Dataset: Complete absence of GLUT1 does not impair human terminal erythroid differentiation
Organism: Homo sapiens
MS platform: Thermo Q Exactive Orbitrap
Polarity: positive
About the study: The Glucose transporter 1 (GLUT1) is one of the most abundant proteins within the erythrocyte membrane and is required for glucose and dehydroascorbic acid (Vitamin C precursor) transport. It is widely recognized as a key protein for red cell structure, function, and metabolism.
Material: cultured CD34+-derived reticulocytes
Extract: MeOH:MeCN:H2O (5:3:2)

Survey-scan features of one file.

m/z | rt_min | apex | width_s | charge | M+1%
592.8304 | 0.62 | 2.2e5 | 1 | - | -
548.8484 | 0.62 | 2.2e5 | 2 | - | -
155.0426 | 0.62 | 2.1e5 | 2 | - | -
606.8072 | 0.62 | 2.1e5 | 2 | - | -
194.1023 | 0.62 | 2.0e5 | 2 | - | -
88.0400 | 0.62 | 2.0e5 | 4 | - | -
106.0503 | 0.62 | 2.0e5 | 2 | - | -
608.8040 | 0.62 | 1.9e5 | 1 | - | -
133.0608 | 0.62 | 1.9e5 | 2 | - | -
176.0916 | 0.62 | 1.8e5 | 2 | - | -
588.8369 | 0.62 | 1.7e5 | 1 | - | -
460.9867 | 0.62 | 1.7e5 | 3 | - | -
492.8869 | 0.62 | 1.5e5 | 1 | - | -
171.0165 | 0.62 | 1.5e5 | 1 | - | -
579.1269 | 0.62 | 1.5e5 | 1 | - | -
648.7919 | 0.62 | 1.4e5 | 1 | - | -
664.7653 | 0.62 | 1.4e5 | 1 | - | -
100.9174 | 0.62 | 1.4e5 | 3 | - | -
650.7880 | 0.62 | 1.3e5 | 1 | - | -
568.8507 | 0.62 | 1.2e5 | 1 | - | -
385.1743 | 0.62 | 1.2e5 | 1 | - | -
122.0813 | 0.62 | 1.2e5 | 1 | - | -
281.0556 | 0.62 | 1.1e5 | 2 | - | -
246.7839 | 0.62 | 1.1e5 | 3 | - | -
550.8459 | 0.62 | 1.1e5 | 2 | - | -
766.7061 | 0.62 | 1.1e5 | 1 | - | -
100.0398 | 0.62 | 1.1e5 | 3 | - | -
624.7783 | 0.62 | 9.8e4 | 2 | - | -
264.9728 | 0.62 | 9.6e4 | 2 | - | -
666.7623 | 0.62 | 9.3e4 | 1 | - | -
436.9601 | 0.62 | 9.1e4 | 2 | - | -
360.9963 | 0.62 | 9.0e4 | 2 | - | -
576.8565 | 0.62 | 8.7e4 | 1 | - | -
380.9985 | 0.62 | 8.0e4 | 2 | - | -
448.9056 | 0.62 | 7.8e4 | 2 | - | -
504.8668 | 0.62 | 6.8e4 | 3 | - | -
172.8514 | 0.62 | 2.3e5 | 3 | - | -
200.8590 | 0.62 | 2.3e5 | 2 | - | -
178.0086 | 0.62 | 2.1e5 | 3 | - | -
304.7422 | 0.62 | 2.0e5 | 2 | - | -
164.0293 | 0.62 | 1.8e5 | 3 | - | -
152.0318 | 0.62 | 1.8e5 | 3 | - | -
186.0162 | 0.62 | 1.8e5 | 1 | - | -
105.1045 | 0.62 | 1.7e5 | 2 | - | -
448.6670 | 0.62 | 1.7e5 | 2 | - | -
287.9384 | 0.62 | 1.7e5 | 2 | - | -
228.8129 | 0.62 | 1.5e5 | 3 | - | -
302.7451 | 0.62 | 1.5e5 | 2 | - | -
230.8098 | 0.62 | 1.4e5 | 2 | - | -
408.6798 | 0.62 | 1.4e5 | 2 | - | -
522.5995 | 0.62 | 1.4e5 | 2 | - | -
346.7269 | 0.62 | 1.3e5 | 2 | - | -
293.0563 | 0.62 | 1.3e5 | 2 | - | -
271.9645 | 0.62 | 1.2e5 | 2 | - | -
101.0714 | 0.62 | 1.2e5 | 2 | - | -
180.0032 | 0.62 | 1.2e5 | 2 | - | -
199.9904 | 0.62 | 1.0e5 | 3 | - | -
342.2053 | 0.62 | 9.7e4 | 2 | - | -
374.7346 | 0.62 | 9.3e4 | 2 | - | -
596.5321 | 0.62 | 8.9e4 | 1 | - | -
292.7627 | 0.62 | 8.0e4 | 2 | - | -
260.8145 | 0.62 | 7.8e4 | 2 | - | -
340.8024 | 0.62 | 6.9e4 | 2 | - | -
167.0217 | 0.62 | 6.9e4 | 2 | - | -
460.6464 | 0.62 | 6.8e4 | 2 | - | -
370.7405 | 0.62 | 6.7e4 | 2 | - | -
106.0867 | 0.63 | 2.3e5 | 2 | - | -
229.9801 | 0.63 | 2.2e5 | 2 | - | -
207.9981 | 0.63 | 2.2e5 | 3 | - | -
69.0456 | 0.63 | 1.9e5 | 2 | - | -
156.8774 | 0.63 | 1.8e5 | 2 | - | -
314.7789 | 0.63 | 1.4e5 | 2 | - | -
221.0422 | 0.63 | 9.6e4 | 2 | - | -
344.7298 | 0.63 | 8.9e4 | 2 | - | -
142.9005 | 0.63 | 7.8e4 | 2 | - | -
303.9123 | 0.63 | 7.6e4 | 1 | - | -
245.9542 | 0.63 | 7.2e4 | 2 | - | -
472.6933 | 0.63 | 6.1e4 | 2 | - | -
318.9695 | 0.63 | 6.0e4 | 2 | - | -
381.0789 | 0.63 | 2.0e5 | 3 | - | -
253.0849 | 0.63 | 1.2e5 | 4 | - | -
354.7793 | 0.63 | 1.2e5 | 3 | - | -
156.0266 | 0.63 | 1.0e5 | 4 | - | -
261.0110 | 0.63 | 9.4e4 | 3 | - | -
383.1156 | 0.63 | 7.6e4 | 2 | - | -
338.8055 | 0.63 | 6.3e4 | 3 | - | -
432.7065 | 0.63 | 5.4e4 | 2 | - | -
556.9007 | 0.63 | 4.9e4 | 1 | - | -
298.8180 | 0.64 | 2.0e5 | 3 | - | -
263.0735 | 0.64 | 1.8e5 | 3 | - | -
312.7946 | 0.64 | 1.4e5 | 3 | - | -
133.0738 | 0.64 | 1.4e5 | 2 | - | -
224.8855 | 0.64 | 1.3e5 | 3 | - | -
314.7919 | 0.64 | 1.3e5 | 3 | - | -
114.0665 | 0.64 | 1.3e5 | 2 | - | -
136.0481 | 0.64 | 1.3e5 | 1 | - | -
154.0586 | 0.64 | 1.2e5 | 1 | - | -
356.7763 | 0.64 | 1.2e5 | 3 | - | -
166.1073 | 0.64 | 1.1e5 | 2 | - | -
212.8516 | 0.64 | 1.1e5 | 6 | - | -
